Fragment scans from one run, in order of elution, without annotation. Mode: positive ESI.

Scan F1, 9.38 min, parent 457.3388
mz,intensity
95.0881,999
190.9022,821
210.1453,928
270.2179,642
290.1622,892
311.2882,607
395.0673,999
397.3192,857
412.2628,821
455.0164,999

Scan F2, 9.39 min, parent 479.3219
mz,intensity
98.9844,999
116.9978,52
265.1695,18
267.1742,196
268.1780,53
435.3574,145
436.3739,57
450.2875,25
475.2364,19
479.3245,101

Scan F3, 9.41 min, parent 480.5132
mz,intensity
98.9840,781
147.0791,51
229.2447,74
256.2654,110
267.1574,59
283.1704,65
343.2103,63
355.3887,68
437.3656,107
480.5171,999

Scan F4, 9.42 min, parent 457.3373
mz,intensity
260.0645,24
273.1645,31
275.1124,31
280.0492,42
341.2737,25
370.4292,48
437.3473,28
455.1265,29
455.3789,45
457.3419,999

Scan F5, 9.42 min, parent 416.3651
mz,intensity
119.0872,106
123.0803,50
150.0685,179
151.0754,468
152.0799,117
177.0945,87
191.0979,48
205.1169,70
414.3257,48
416.3662,999

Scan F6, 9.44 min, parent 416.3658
mz,intensity
121.0667,64
150.0671,65
151.0755,999
151.1504,64
165.0889,58
177.0921,51
192.1104,80
250.2308,56
387.3136,53
416.3662,533

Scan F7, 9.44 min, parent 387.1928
mz,intensity
83.0915,98
98.0694,106
232.9982,68
339.1783,98
341.1889,148
367.2563,80
385.2540,106
385.2907,198
385.3405,95
387.1965,999

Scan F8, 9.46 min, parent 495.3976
mz,intensity
87.0420,54
98.9846,999
116.9929,31
267.1758,141
435.3607,211
436.3584,33
437.3701,30
457.3437,132
493.2230,39
493.5668,37

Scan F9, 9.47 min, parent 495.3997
mz,intensity
89.0654,25
98.9848,999
187.0384,28
267.1687,197
268.1723,27
435.3634,167
436.3736,38
457.3374,37
492.4806,22
493.2240,27

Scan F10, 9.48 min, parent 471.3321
mz,intensity
98.9820,81
138.9793,107
305.0173,78
383.2368,75
393.1691,84
440.8423,104
450.4649,67
457.2186,70
469.0387,64
471.3299,999

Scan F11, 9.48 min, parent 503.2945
mz,intensity
101.0696,311
270.3253,411
311.2943,333
366.2777,289
422.9557,355
437.4052,344
457.2859,622
458.2787,389
483.5783,378
501.3741,999

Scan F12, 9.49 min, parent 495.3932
mz,intensity
87.0479,36
98.9844,999
100.9904,35
116.9954,77
267.1708,291
268.1806,44
435.3569,159
436.3658,48
457.3494,36
492.5244,31

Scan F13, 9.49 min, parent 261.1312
mz,intensity
147.1175,51
153.0572,43
191.0013,86
206.1924,53
219.0917,33
231.0341,80
261.1287,999

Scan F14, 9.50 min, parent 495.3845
mz,intensity
87.0427,77
98.9845,999
116.9960,58
267.1713,311
268.1694,41
432.8967,27
435.3586,296
436.3706,51
437.1913,27
457.3416,195

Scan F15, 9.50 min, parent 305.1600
mz,intensity
169.1593,79
180.0998,39
212.2337,96
292.8148,83
303.1483,106
305.1570,999

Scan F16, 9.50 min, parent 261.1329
mz,intensity
97.0650,67
218.1606,64
219.0972,86
235.0754,74
246.0506,60
261.1313,999

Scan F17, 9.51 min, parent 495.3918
mz,intensity
85.1006,29
98.9845,999
116.9916,50
203.1285,24
267.1701,154
435.3593,314
436.3625,76
457.3479,83
458.3388,24
493.2261,29

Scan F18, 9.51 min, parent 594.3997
mz,intensity
87.0443,182
115.0866,125
117.0951,192
255.2310,151
310.3065,184
311.2968,166
427.1081,128
591.3649,143
592.4202,184
594.4009,999

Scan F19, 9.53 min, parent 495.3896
mz,intensity
98.9846,999
116.9938,61
158.9666,25
247.1674,26
267.1709,131
435.3624,232
436.3683,61
437.3703,28
457.3441,44
493.2258,50

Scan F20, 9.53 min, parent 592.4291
mz,intensity
227.2012,724
244.1770,275
255.2311,455
283.2628,574
310.3123,520
588.8851,341
589.3553,389
589.4227,467
590.3521,419
592.4275,999

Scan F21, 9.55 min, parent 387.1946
mz,intensity
89.0599,48
133.0832,46
177.1070,55
248.1356,59
282.3242,46
341.1850,70
371.2301,46
384.9094,52
385.2607,315
387.1992,999

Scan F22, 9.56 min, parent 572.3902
mz,intensity
227.2043,129
284.2982,63
287.1533,82
311.2991,120
534.5316,61
569.3180,100
570.4305,86
570.4878,68
570.5485,229
572.3868,999

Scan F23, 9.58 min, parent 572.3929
mz,intensity
138.0581,107
227.1998,191
228.2021,166
527.3586,115
553.5457,101
555.4241,145
569.3406,97
570.4252,160
570.5424,313
572.3912,999

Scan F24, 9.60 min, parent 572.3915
mz,intensity
89.0595,78
227.1987,107
552.5361,81
569.3227,73
569.3696,78
570.3171,88
570.4236,97
570.4857,71
570.5436,180
572.3899,999

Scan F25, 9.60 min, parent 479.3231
mz,intensity
98.9842,999
142.9053,26
228.2363,37
267.1309,30
267.1752,182
268.1703,49
311.1401,56
435.3548,84
436.3673,66
479.3276,633

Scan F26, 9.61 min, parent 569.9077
mz,intensity
121.0992,571
227.1954,656
281.2984,571
283.2642,699
310.3105,542
311.2997,685
534.5184,599
553.5563,585
566.5733,999
568.4037,599

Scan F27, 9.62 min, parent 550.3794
mz,intensity
118.0797,159
184.1827,164
235.1595,169
255.2325,234
435.3556,159
471.3658,154
479.3201,194
547.3127,174
548.3797,278
550.3808,999

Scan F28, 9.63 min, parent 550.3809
mz,intensity
87.0427,327
203.1452,355
227.2015,509
250.2524,452
296.3288,384
298.3443,452
365.2340,346
479.3161,567
547.3411,567
550.3778,999

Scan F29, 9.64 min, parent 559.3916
mz,intensity
87.0444,102
89.0675,95
124.0874,999
264.2865,102
283.2592,109
515.3223,124
556.3582,141
556.3956,107
557.3554,109
557.4088,189

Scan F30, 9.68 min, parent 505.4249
mz,intensity
183.1687,90
226.2188,87
253.2657,133
254.2474,199
282.2736,109
457.2780,147
500.9127,106
502.3645,161
503.2819,999
505.4204,588

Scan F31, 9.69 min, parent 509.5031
mz,intensity
254.2490,682
255.2494,145
271.2725,181
281.2935,133
282.2824,676
299.3054,247
506.4243,145
506.5253,124
507.3465,138
509.4992,999

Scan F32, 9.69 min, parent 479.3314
mz,intensity
98.9847,999
116.9947,111
142.9491,79
165.1336,76
267.1705,304
359.8167,76
435.3618,267
436.3621,90
469.4324,105
476.3223,94

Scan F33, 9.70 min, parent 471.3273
mz,intensity
191.1053,56
308.2691,60
348.1960,69
425.2957,52
441.3403,60
468.5392,94
469.2706,103
469.3020,67
469.3946,112
471.3292,999

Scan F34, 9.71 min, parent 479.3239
mz,intensity
86.1057,49
98.9852,999
99.9902,48
116.9961,60
137.0551,48
156.0742,72
227.1982,89
267.1753,77
435.3639,241
479.3234,928

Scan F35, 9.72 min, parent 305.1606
mz,intensity
212.2383,852
231.9379,764
246.1416,999
303.1308,852

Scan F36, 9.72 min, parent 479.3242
mz,intensity
98.9844,779
124.9345,85
228.2329,42
267.1674,48
268.1787,61
285.2994,51
311.1407,62
435.3557,106
436.3655,60
479.3218,999

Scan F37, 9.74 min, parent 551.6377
mz,intensity
87.0435,192
91.0525,192
157.1246,243
166.9715,173
233.1788,231
250.2397,192
298.3402,327
549.3751,186
549.4580,173
551.6300,999

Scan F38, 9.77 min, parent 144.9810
mz,intensity
121.9649,999
131.9628,418
144.9815,274

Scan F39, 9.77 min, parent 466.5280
mz,intensity
89.0646,999
98.9819,781
213.9837,624
227.2041,484
255.2430,656
283.2561,500
307.0823,515
329.7094,515
422.3743,562
460.9898,562

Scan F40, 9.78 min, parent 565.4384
mz,intensity
282.2775,176
299.3005,109
310.3104,226
326.2672,88
369.1668,78
548.3336,96
562.3495,197
562.3945,103
563.3828,178
565.4449,999

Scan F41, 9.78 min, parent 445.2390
mz,intensity
122.9950,55
165.1724,57
228.0983,46
341.1935,77
367.3485,49
399.2297,161
400.2436,99
443.2981,293
443.3359,216
445.2441,999

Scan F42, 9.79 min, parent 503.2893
mz,intensity
264.2670,51
291.2419,72
357.2605,70
399.2343,72
437.2165,51
457.2733,178
458.2787,146
501.3201,76
501.3714,148
503.2852,999

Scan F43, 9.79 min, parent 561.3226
mz,intensity
124.0841,103
125.0887,46
412.2809,49
480.3359,55
519.2457,47
541.2863,54
558.5212,51
559.3805,999
559.5290,194
561.3272,957

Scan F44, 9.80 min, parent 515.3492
mz,intensity
168.9179,45
236.0533,47
256.2675,70
280.8660,43
283.2564,109
315.1756,47
399.2279,45
469.3126,71
512.4909,64
515.3560,999

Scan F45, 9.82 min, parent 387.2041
mz,intensity
177.1094,54
283.1550,75
341.1922,174
342.1989,103
359.1625,61
368.2814,59
371.2339,94
385.2538,73
385.2960,146
387.1998,999

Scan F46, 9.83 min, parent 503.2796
mz,intensity
118.0960,67
341.1891,67
358.1925,67
383.1614,75
443.2810,57
457.2670,100
458.2794,57
501.3120,90
501.3723,669
503.2795,999

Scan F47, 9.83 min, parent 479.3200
mz,intensity
98.9840,474
116.9907,68
124.9395,171
163.1437,49
227.1990,42
267.1640,68
272.0936,45
311.1426,83
375.2281,52
479.3244,999

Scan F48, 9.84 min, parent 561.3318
mz,intensity
124.0898,163
309.3270,61
394.9623,52
435.3546,65
457.2775,56
515.3055,81
536.3627,59
559.3785,969
559.5193,186
561.3273,999

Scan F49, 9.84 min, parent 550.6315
mz,intensity
89.0614,50
135.0862,50
227.1984,81
298.3475,55
355.0794,50
479.3260,121
480.3315,156
542.2861,53
547.3446,88
550.6274,999

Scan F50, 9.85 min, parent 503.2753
mz,intensity
245.1867,32
337.0919,35
359.2108,33
424.3030,37
445.1664,51
458.2833,74
500.3673,38
500.4474,36
501.3766,191
503.2807,999

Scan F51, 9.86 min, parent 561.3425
mz,intensity
124.0868,159
165.1123,55
279.2328,55
283.3120,56
310.3086,77
457.2661,65
490.2409,55
515.3243,102
559.3820,999
559.5173,166

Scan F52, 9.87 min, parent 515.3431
mz,intensity
207.9268,329
293.1357,319
327.2025,351
328.2096,542
347.1558,319
437.0865,287
512.3187,393
512.4353,308
512.5015,903
513.3447,999

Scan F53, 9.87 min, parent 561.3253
mz,intensity
98.9857,94
124.0891,125
253.1439,44
431.9989,51
469.3233,48
515.3228,57
516.3143,38
559.3799,643
559.5162,99
561.3257,999

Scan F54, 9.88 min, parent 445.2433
mz,intensity
101.0570,42
132.1012,32
171.1216,45
175.1352,34
183.0589,39
361.0356,34
428.3749,39
443.2993,175
443.3317,144
445.2426,999

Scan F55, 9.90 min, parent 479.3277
mz,intensity
98.9858,356
124.9422,64
133.0860,52
159.1176,45
227.2027,42
268.1703,109
311.1444,77
435.3560,94
477.1844,61
479.3268,999

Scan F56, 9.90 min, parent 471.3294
mz,intensity
136.1226,96
177.1136,86
251.0392,67
413.0110,147
430.4133,102
468.3463,70
468.5060,93
469.3253,64
469.3925,144
471.3322,999

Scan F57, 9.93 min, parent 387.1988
mz,intensity
80.9530,105
133.0314,77
176.1444,146
239.1569,72
341.1963,72
382.9479,85
385.2137,131
385.2535,287
385.2891,341
387.1994,999

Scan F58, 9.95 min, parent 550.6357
mz,intensity
227.1965,69
298.3520,160
479.3330,228
480.3319,103
547.3135,79
547.3502,37
547.8755,42
548.4031,48
548.5202,36
550.6280,999

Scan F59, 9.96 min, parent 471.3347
mz,intensity
234.2412,70
348.2213,75
427.3100,65
467.5273,51
468.3131,75
468.3448,53
468.3899,55
469.1877,55
469.3213,72
471.3334,999

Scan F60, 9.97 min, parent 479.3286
mz,intensity
91.0568,45
98.9840,310
124.9371,118
311.1378,50
312.1380,41
318.8372,45
327.2126,51
329.1615,45
359.1504,44
479.3226,999

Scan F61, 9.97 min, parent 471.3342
mz,intensity
82.0611,50
162.0038,96
216.1904,46
267.1417,48
297.1839,63
425.2860,68
468.3047,55
469.1825,63
469.3595,50
471.3297,999

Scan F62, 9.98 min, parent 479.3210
mz,intensity
98.9846,187
267.1741,46
278.1326,21
281.2916,21
311.1313,39
319.1036,21
419.2361,21
431.3569,22
476.3166,32
479.3232,999

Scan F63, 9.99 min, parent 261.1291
mz,intensity
90.9488,66
177.0770,45
178.9451,40
202.0748,38
244.1769,31
261.1316,999

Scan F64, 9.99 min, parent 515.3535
mz,intensity
175.9637,42
256.2667,52
283.2674,41
345.1817,44
512.5305,49
513.3278,65
513.3818,81
513.5039,61
513.5336,44
515.3554,999

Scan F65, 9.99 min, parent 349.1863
mz,intensity
209.0691,77
227.2183,117
252.1177,82
267.0078,69
347.1975,64
347.3367,58
349.1825,999

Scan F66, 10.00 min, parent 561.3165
mz,intensity
124.0878,52
264.2671,105
282.2808,65
310.3091,52
504.2700,52
515.3182,100
516.3214,86
546.5283,46
559.3833,999
559.5223,173

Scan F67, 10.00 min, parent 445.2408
mz,intensity
184.0739,44
225.0434,39
235.0948,39
319.8238,68
341.1906,36
397.8903,75
399.2410,204
400.2445,68
443.3282,395
445.2417,999

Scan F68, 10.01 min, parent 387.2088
mz,intensity
80.9230,111
184.8853,120
190.9009,134
229.1122,134
283.1598,143
295.1866,111
341.1953,402
348.9861,125
352.8687,153
385.2578,999

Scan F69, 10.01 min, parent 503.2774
mz,intensity
95.0892,152
107.9651,160
165.0880,92
224.0795,92
419.4655,100
454.9832,92
457.2506,115
501.3732,315
501.4443,109
503.2811,999

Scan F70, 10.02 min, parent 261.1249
mz,intensity
203.1738,677
233.0778,773
235.0847,999
258.1023,773

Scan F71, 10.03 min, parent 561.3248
mz,intensity
124.0872,75
264.2700,121
310.3110,48
515.3206,93
516.3204,44
546.5217,165
559.3821,999
559.5168,117
559.6323,59
561.3251,844

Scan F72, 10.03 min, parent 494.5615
mz,intensity
87.0434,76
98.9410,90
98.9803,182
203.8091,79
269.0027,81
421.3604,79
427.9791,118
464.2815,79
492.5458,196
494.5636,999

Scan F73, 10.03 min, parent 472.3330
mz,intensity
89.0607,799
98.9877,942
139.0104,828
216.9175,999
233.1259,999
304.9820,685
305.0956,628
313.2997,971
469.2910,685
470.3794,828

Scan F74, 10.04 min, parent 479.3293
mz,intensity
98.9834,181
124.9371,80
205.1105,23
311.1254,37
344.1548,27
368.9526,24
435.3576,24
465.3488,23
476.3002,23
479.3246,999

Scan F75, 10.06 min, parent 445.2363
mz,intensity
277.8016,50
314.0121,53
371.2234,47
399.2357,83
400.2420,88
403.0080,38
443.2947,350
443.3290,284
443.4166,46
445.2419,999

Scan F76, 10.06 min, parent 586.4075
mz,intensity
173.1552,87
199.1209,76
255.2324,152
261.1662,82
283.2666,146
582.8480,87
583.2224,87
583.3762,135
583.5482,84
586.4102,999

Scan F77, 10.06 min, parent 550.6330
mz,intensity
170.1519,55
258.1674,35
269.2690,35
298.3525,51
479.3266,102
480.3287,63
492.3615,45
538.0195,45
548.3818,84
550.6299,999

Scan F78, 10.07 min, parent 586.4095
mz,intensity
227.2044,97
253.8558,87
301.2141,123
311.2917,105
422.7908,95
528.3973,90
583.4438,95
583.8831,90
584.4260,192
586.4081,999

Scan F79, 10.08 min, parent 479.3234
mz,intensity
80.9531,39
98.9852,234
243.9510,50
267.1718,46
311.1427,116
312.1404,44
382.1688,45
393.2338,45
435.3455,59
479.3216,999

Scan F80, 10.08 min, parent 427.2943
mz,intensity
89.0597,904
90.9765,857
99.1181,832
133.1040,999
224.1481,951
256.9899,737
262.1513,666
331.2222,666
424.4603,666
425.1846,618

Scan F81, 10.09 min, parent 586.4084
mz,intensity
95.0861,82
99.0790,87
255.1523,55
421.2639,71
582.8787,82
583.3636,128
583.8939,109
584.2605,89
584.4147,128
586.4102,999

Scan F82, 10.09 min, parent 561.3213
mz,intensity
124.0846,69
267.2744,55
282.2826,77
309.3283,63
457.2833,84
515.3303,84
559.3821,912
559.5170,252
559.5665,69
561.3224,999

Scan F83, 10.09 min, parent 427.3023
mz,intensity
90.9766,62
101.0645,64
165.0937,112
171.1416,68
205.1173,62
219.0684,97
295.1542,62
425.2202,95
425.4569,119
427.3041,999

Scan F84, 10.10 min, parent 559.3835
mz,intensity
87.0488,47
142.8576,54
282.2828,88
515.3338,44
536.3565,42
556.3676,163
556.8018,42
557.3489,91
557.4375,62
559.3813,999

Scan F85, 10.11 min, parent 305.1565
mz,intensity
113.0600,53
207.0273,100
219.0691,83
289.0414,37
303.1331,63
303.2314,37
303.2614,60
305.1592,999

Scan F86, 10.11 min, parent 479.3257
mz,intensity
87.0454,30
98.9848,114
124.9339,53
131.0886,30
157.1251,29
267.1741,32
311.1404,39
435.3532,32
440.9905,38
479.3251,999

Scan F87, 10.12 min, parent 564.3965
mz,intensity
281.2922,161
282.2850,424
310.3110,275
479.3299,149
515.3096,172
561.2558,140
561.3275,999
561.3652,467
562.3260,587
564.3893,175

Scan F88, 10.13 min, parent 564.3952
mz,intensity
282.2778,115
454.4798,75
515.3182,254
561.2636,113
561.3194,999
561.3904,411
562.2469,96
562.3280,426
562.4008,162
564.3931,372

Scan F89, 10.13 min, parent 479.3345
mz,intensity
98.9838,999
124.9416,418
177.1170,365
232.1346,500
311.1340,742
312.1259,810
405.0951,432
435.3616,689
437.3540,445
477.2054,513

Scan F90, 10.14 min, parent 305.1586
mz,intensity
82.9456,46
91.0542,54
173.0983,56
212.2375,64
227.1205,62
259.0463,58
281.6905,85
303.1377,98
303.2365,73
305.1582,999

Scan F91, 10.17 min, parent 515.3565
mz,intensity
275.1073,50
283.2682,57
422.3548,47
487.1462,67
497.3255,52
512.3318,55
512.5023,104
513.3948,99
513.4872,67
515.3556,999

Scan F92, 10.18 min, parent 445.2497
mz,intensity
207.0309,132
212.0903,189
263.2701,123
319.6566,137
341.1995,132
368.2939,160
399.2353,302
400.2452,151
443.3036,711
443.3432,999

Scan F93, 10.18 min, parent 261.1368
mz,intensity
90.9799,829
132.0492,512
133.0691,999
203.0432,609
205.0743,585
206.1157,634
234.0750,585
235.0883,804

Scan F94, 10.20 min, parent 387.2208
mz,intensity
123.1140,146
257.1097,69
283.1536,77
299.1450,101
341.1986,218
371.2216,73
385.1757,89
385.2587,999
385.2946,631
385.4008,133

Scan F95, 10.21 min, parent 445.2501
mz,intensity
87.0400,139
140.9732,122
179.1414,133
223.0897,150
357.1844,133
359.1639,144
389.2720,128
399.2335,455
403.9578,139
443.3091,999

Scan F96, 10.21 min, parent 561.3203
mz,intensity
163.1495,98
241.1078,75
363.3869,86
393.2122,84
457.2650,75
515.3112,104
559.3800,999
559.4676,88
559.5221,222
561.3286,961

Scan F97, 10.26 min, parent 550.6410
mz,intensity
133.0850,181
479.3198,999
480.3533,203
481.9339,198
501.7571,269
547.3541,274
547.3959,181
547.5365,203
548.3312,274
548.3683,335

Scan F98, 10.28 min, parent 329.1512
mz,intensity
135.1126,474
135.9678,457
198.9479,627
244.8939,271
261.1472,525
272.1784,390
286.3033,999
327.2516,728
327.3828,762

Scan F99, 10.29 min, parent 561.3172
mz,intensity
125.1345,57
151.1482,57
154.0629,59
243.2106,59
282.2811,86
310.3189,90
457.2699,66
515.3262,79
559.3832,999
559.5135,187

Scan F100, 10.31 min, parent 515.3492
mz,intensity
80.0476,42
80.9488,32
226.0386,38
346.9861,65
479.3192,42
512.5131,98
513.3337,69
513.3854,33
513.4970,61
515.3550,999

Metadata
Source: Homo sapiens
MS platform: maXis impact HD
Extract: 90% ethanol-water
Material: stool (fecal swab)
Method: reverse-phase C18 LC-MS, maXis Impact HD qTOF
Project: American Gut Phase 1 - Metabolomics
